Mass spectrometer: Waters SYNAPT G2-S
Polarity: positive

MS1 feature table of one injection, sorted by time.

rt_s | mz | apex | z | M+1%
594 | 280.0968 | 4.0e2 | - | -
594 | 343.9904 | 3.0e2 | - | -
597 | 178.1070 | 9.8e2 | - | -
597 | 248.1467 | 6.8e2 | - | -
597 | 268.0522 | 5.9e2 | - | -
597 | 343.0166 | 4.3e2 | - | -
597 | 125.1075 | 3.6e2 | - | -
597 | 209.2015 | 2.8e2 | - | -
602 | 186.1066 | 1.2e3 | - | -
602 | 296.2942 | 5.1e2 | - | -
602 | 239.1484 | 4.3e2 | - | -
602 | 375.0954 | 4.1e2 | - | -
602 | 250.1888 | 2.4e2 | - | -
605 | 104.0710 | 1.2e3 | - | -
605 | 173.1290 | 9.8e2 | - | -
605 | 230.0958 | 9.5e2 | - | -
605 | 111.0555 | 8.4e2 | - | -
605 | 160.0975 | 7.3e2 | - | -
605 | 343.2958 | 4.3e2 | - | -
605 | 614.1791 | 3.5e2 | - | -
605 | 177.1124 | 3.2e2 | - | -
605 | 139.1236 | 2.3e2 | - | -
609 | 184.0901 | 1.5e3 | - | -
609 | 205.1187 | 8.6e2 | - | -
609 | 144.0476 | 7.1e2 | - | -
609 | 327.1980 | 6.0e2 | - | -
609 | 245.1065 | 5.9e2 | - | -
609 | 326.9659 | 5.2e2 | - | -
609 | 209.0116 | 4.5e2 | - | -
609 | 138.0552 | 4.3e2 | - | -
609 | 322.2121 | 4.2e2 | - | -
609 | 127.0327 | 4.2e2 | - | -
609 | 187.1089 | 3.6e2 | - | -
609 | 371.3243 | 3.3e2 | - | -
609 | 168.0671 | 2.8e2 | - | -
609 | 111.0920 | 2.5e2 | - | -
614 | 346.1845 | 1.5e3 | - | -
614 | 156.9623 | 1.1e3 | - | -
614 | 189.1601 | 1.0e3 | - | -
614 | 130.0864 | 8.6e2 | - | -
